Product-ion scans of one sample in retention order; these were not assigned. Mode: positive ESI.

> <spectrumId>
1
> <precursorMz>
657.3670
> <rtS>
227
m/z	Relative
656.344	5.4
657.367	100.0
$$$$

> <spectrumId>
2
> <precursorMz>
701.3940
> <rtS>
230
m/z	Relative
701.392	100.0
$$$$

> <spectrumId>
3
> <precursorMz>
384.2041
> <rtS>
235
m/z	Relative
102.101	10.4
178.121	30.1
183.151	17.3
205.131	69.6
233.070	12.6
384.205	100.0
$$$$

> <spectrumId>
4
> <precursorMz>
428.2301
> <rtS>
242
m/z	Relative
428.228	100.0
$$$$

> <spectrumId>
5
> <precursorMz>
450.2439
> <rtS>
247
m/z	Relative
144.076	4.9
447.724	4.6
448.236	5.4
450.244	100.0
$$$$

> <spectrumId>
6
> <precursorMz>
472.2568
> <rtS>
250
m/z	Relative
133.085	6.8
177.111	5.0
233.068	4.0
469.255	6.2
469.753	5.8
472.257	100.0
$$$$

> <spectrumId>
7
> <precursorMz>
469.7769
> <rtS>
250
m/z	Relative
188.107	76.4
321.124	100.0
447.228	79.8
$$$$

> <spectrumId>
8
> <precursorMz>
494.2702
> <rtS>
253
m/z	Relative
133.086	4.4
144.077	3.4
177.109	3.0
277.096	2.8
491.263	6.0
491.761	3.3
494.269	100.0
$$$$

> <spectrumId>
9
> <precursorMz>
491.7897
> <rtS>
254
m/z	Relative
144.080	100.0
$$$$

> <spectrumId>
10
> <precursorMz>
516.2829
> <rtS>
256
m/z	Relative
133.088	2.4
144.077	2.8
177.113	2.3
513.271	2.4
513.777	3.4
514.274	2.6
516.282	100.0
$$$$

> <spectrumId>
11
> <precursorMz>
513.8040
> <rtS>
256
m/z	Relative
133.086	72.4
177.115	100.0
491.257	69.3
$$$$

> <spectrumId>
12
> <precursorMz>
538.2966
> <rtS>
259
m/z	Relative
144.079	3.0
188.102	4.0
536.282	4.6
538.296	100.0
$$$$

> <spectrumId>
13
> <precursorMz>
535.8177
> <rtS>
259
m/z	Relative
133.087	44.6
144.077	100.0
177.112	62.1
240.109	50.0
$$$$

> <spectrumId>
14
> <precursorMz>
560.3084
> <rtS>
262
m/z	Relative
133.087	3.2
144.076	3.8
177.108	4.4
557.802	3.0
560.307	100.0
$$$$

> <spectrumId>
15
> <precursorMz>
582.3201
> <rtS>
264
m/z	Relative
133.084	2.1
579.292	2.2
579.816	4.3
580.311	3.0
582.320	100.0
$$$$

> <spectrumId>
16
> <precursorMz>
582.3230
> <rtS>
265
m/z	Relative
144.076	8.4
579.313	6.2
579.819	4.8
582.321	100.0
$$$$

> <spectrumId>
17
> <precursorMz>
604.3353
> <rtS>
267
m/z	Relative
133.086	4.7
166.088	3.8
177.108	6.5
601.331	3.8
601.834	5.5
602.327	4.2
602.830	3.8
604.333	100.0
$$$$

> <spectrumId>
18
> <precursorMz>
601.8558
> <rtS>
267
m/z	Relative
133.085	100.0
166.088	65.1
177.116	80.7
221.137	79.7
$$$$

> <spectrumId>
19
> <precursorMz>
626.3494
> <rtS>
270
m/z	Relative
133.086	5.3
626.349	100.0
$$$$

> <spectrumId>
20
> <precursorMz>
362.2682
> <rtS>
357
m/z	Relative
126.052	9.0
160.028	3.9
183.173	10.2
240.231	100.0
241.232	7.7
262.211	27.6
278.179	3.8
307.271	66.8
353.244	3.9
355.259	6.0
$$$$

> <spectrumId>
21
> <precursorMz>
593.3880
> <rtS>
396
m/z	Relative
489.342	2.1
593.385	100.0
$$$$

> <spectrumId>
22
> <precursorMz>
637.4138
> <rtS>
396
m/z	Relative
635.293	2.4
635.427	2.6
637.413	100.0
$$$$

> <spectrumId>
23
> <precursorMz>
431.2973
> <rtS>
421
m/z	Relative
188.128	3.9
349.173	4.2
351.134	6.9
369.136	5.3
370.141	4.7
378.145	3.8
387.149	8.6
405.160	12.4
431.296	100.0
$$$$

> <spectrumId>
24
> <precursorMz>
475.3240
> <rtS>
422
m/z	Relative
351.128	23.8
352.133	7.7
369.138	28.4
370.133	8.2
387.149	31.0
389.152	7.4
405.160	44.8
406.164	8.6
423.173	11.7
475.322	100.0
$$$$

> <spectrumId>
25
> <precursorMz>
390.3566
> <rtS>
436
m/z	Relative
118.087	8.8
149.025	7.7
166.110	6.3
312.292	6.3
328.315	6.5
354.336	10.5
372.346	9.8
373.351	8.4
387.147	6.2
390.355	100.0
$$$$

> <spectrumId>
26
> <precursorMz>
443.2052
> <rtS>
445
m/z	Relative
142.938	21.7
175.049	3.3
195.059	4.5
363.242	7.4
364.253	3.2
365.143	3.1
370.191	3.0
419.171	2.9
443.204	100.0
$$$$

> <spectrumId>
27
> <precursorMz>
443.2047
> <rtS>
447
m/z	Relative
142.937	16.4
195.062	3.0
215.133	3.3
281.251	2.9
363.246	9.2
410.163	4.3
443.203	100.0
$$$$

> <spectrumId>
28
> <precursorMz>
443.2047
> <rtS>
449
m/z	Relative
124.989	33.0
133.084	52.9
142.939	43.9
177.112	30.8
195.123	100.0
363.309	30.4
410.175	24.6
419.184	36.6
437.178	29.6
443.202	69.4
$$$$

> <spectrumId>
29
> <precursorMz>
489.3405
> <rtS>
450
m/z	Relative
142.939	3.3
365.145	4.3
367.282	1.9
383.156	3.4
401.165	5.0
419.175	6.1
420.177	3.3
437.187	3.3
487.230	23.6
489.340	100.0
$$$$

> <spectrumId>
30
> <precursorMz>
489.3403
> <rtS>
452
m/z	Relative
142.937	9.7
365.144	22.7
367.142	7.5
383.156	23.4
401.167	22.0
419.176	42.1
420.176	10.7
437.188	25.7
487.231	50.5
489.339	100.0
$$$$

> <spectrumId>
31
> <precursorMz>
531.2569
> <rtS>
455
m/z	Relative
325.213	3.7
411.306	9.1
412.315	4.5
451.296	4.5
531.256	100.0
$$$$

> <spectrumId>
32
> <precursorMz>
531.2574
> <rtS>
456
m/z	Relative
142.938	8.0
411.307	9.8
412.309	4.9
451.297	4.5
529.346	11.4
531.256	100.0
$$$$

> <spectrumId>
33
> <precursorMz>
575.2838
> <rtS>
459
m/z	Relative
455.330	7.1
456.344	4.1
495.330	5.1
575.283	100.0
$$$$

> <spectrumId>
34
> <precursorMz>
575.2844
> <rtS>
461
m/z	Relative
455.333	10.0
495.324	6.5
575.282	100.0
$$$$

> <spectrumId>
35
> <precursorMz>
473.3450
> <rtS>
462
m/z	Relative
115.961	11.7
471.327	7.8
473.345	100.0
$$$$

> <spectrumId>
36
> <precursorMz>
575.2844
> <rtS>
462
m/z	Relative
455.335	7.4
456.327	4.1
495.323	3.8
573.257	1.7
575.283	100.0
$$$$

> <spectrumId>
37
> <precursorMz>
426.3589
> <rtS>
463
m/z	Relative
95.085	5.6
107.084	4.1
109.101	9.3
177.129	3.9
307.262	100.0
308.264	20.2
322.309	55.4
323.313	18.7
324.315	4.7
426.358	23.5
$$$$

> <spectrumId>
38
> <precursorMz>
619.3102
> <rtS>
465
m/z	Relative
499.357	5.7
500.352	1.5
539.349	2.4
540.374	1.1
615.881	1.4
616.386	2.9
616.872	1.4
617.357	1.1
617.395	1.4
619.309	100.0
$$$$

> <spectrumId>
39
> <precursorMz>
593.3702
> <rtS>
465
m/z	Relative
133.085	13.4
239.146	7.5
517.369	100.0
591.402	10.0
593.368	65.0
$$$$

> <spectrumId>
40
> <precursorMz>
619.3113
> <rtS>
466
m/z	Relative
239.082	1.1
499.358	6.9
500.360	2.2
501.373	0.6
539.352	2.7
619.309	100.0
$$$$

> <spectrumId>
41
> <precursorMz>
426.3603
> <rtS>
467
m/z	Relative
91.051	3.0
95.085	5.2
109.102	8.2
121.099	3.2
135.119	4.0
307.262	89.7
308.265	11.5
309.266	5.6
322.308	100.0
323.312	46.3
$$$$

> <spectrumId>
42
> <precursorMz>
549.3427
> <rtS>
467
m/z	Relative
177.110	6.3
333.181	4.5
473.343	28.1
547.378	9.1
549.339	100.0
$$$$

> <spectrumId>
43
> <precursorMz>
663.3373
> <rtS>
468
m/z	Relative
339.162	0.6
505.319	0.7
543.385	4.6
544.391	2.2
545.398	0.6
563.409	0.7
583.381	0.9
661.312	0.5
663.337	100.0
$$$$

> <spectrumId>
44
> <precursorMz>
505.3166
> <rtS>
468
m/z	Relative
133.085	3.1
177.111	3.6
375.202	3.1
399.137	2.9
437.135	3.4
502.811	3.2
503.297	5.0
503.354	10.1
505.315	100.0
$$$$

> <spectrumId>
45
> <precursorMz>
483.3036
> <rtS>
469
m/z	Relative
133.085	3.0
166.088	3.3
277.102	5.3
289.163	3.6
333.189	2.9
480.290	4.6
481.302	4.8
483.300	100.0
$$$$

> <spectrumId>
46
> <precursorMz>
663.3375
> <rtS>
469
m/z	Relative
239.086	0.8
371.159	0.6
543.386	4.6
544.389	1.5
561.411	1.1
564.415	0.6
584.376	0.5
661.445	0.5
663.335	100.0
$$$$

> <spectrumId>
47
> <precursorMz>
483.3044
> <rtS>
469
m/z	Relative
177.110	5.0
188.099	4.1
277.088	3.9
289.161	4.1
480.293	3.7
480.797	8.6
483.301	100.0
$$$$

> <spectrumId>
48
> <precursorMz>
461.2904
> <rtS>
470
m/z	Relative
133.085	4.2
333.187	4.1
458.272	5.5
458.779	6.6
459.279	4.7
459.324	11.5
461.289	100.0
$$$$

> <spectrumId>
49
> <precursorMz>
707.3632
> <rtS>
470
m/z	Relative
587.411	3.5
588.416	1.6
606.436	1.6
607.434	2.0
707.360	100.0
$$$$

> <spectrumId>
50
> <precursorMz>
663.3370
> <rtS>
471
m/z	Relative
239.090	0.9
543.382	5.8
544.387	1.2
563.400	1.3
583.380	1.6
661.425	0.9
663.336	100.0
$$$$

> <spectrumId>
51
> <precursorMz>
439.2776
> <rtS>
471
m/z	Relative
371.151	10.2
437.265	8.4
439.275	100.0
$$$$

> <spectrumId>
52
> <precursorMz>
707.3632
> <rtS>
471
m/z	Relative
587.411	3.5
588.416	1.7
605.418	1.2
606.424	1.2
607.425	1.2
705.405	0.8
707.361	100.0
$$$$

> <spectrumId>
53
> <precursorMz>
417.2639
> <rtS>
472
m/z	Relative
233.072	53.5
268.296	100.0
269.302	46.5
281.246	99.7
282.249	47.9
283.248	39.6
295.258	85.7
296.266	44.4
415.302	50.0
417.258	88.9
$$$$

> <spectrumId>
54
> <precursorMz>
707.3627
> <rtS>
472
m/z	Relative
587.413	3.4
588.426	1.3
605.425	1.8
607.427	2.4
707.362	100.0
$$$$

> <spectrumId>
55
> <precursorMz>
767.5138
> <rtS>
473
m/z	Relative
765.409	2.6
767.511	100.0
$$$$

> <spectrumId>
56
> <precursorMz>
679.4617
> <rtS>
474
m/z	Relative
679.460	100.0
$$$$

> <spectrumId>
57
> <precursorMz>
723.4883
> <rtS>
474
m/z	Relative
133.088	1.9
721.379	2.8
723.485	100.0
$$$$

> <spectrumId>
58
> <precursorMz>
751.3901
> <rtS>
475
m/z	Relative
283.259	1.4
631.446	3.0
649.443	2.0
650.450	1.5
651.455	2.3
751.386	100.0
$$$$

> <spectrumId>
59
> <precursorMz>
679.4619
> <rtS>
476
m/z	Relative
309.274	1.9
677.370	3.0
679.458	100.0
$$$$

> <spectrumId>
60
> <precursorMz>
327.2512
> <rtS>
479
m/z	Relative
325.326	4.7
327.250	100.0
$$$$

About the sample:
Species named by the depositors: Homo sapiens
Mass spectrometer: maXis
Health: no asthma
Material: child mattress dust
Dataset: Mattress Dust
Repository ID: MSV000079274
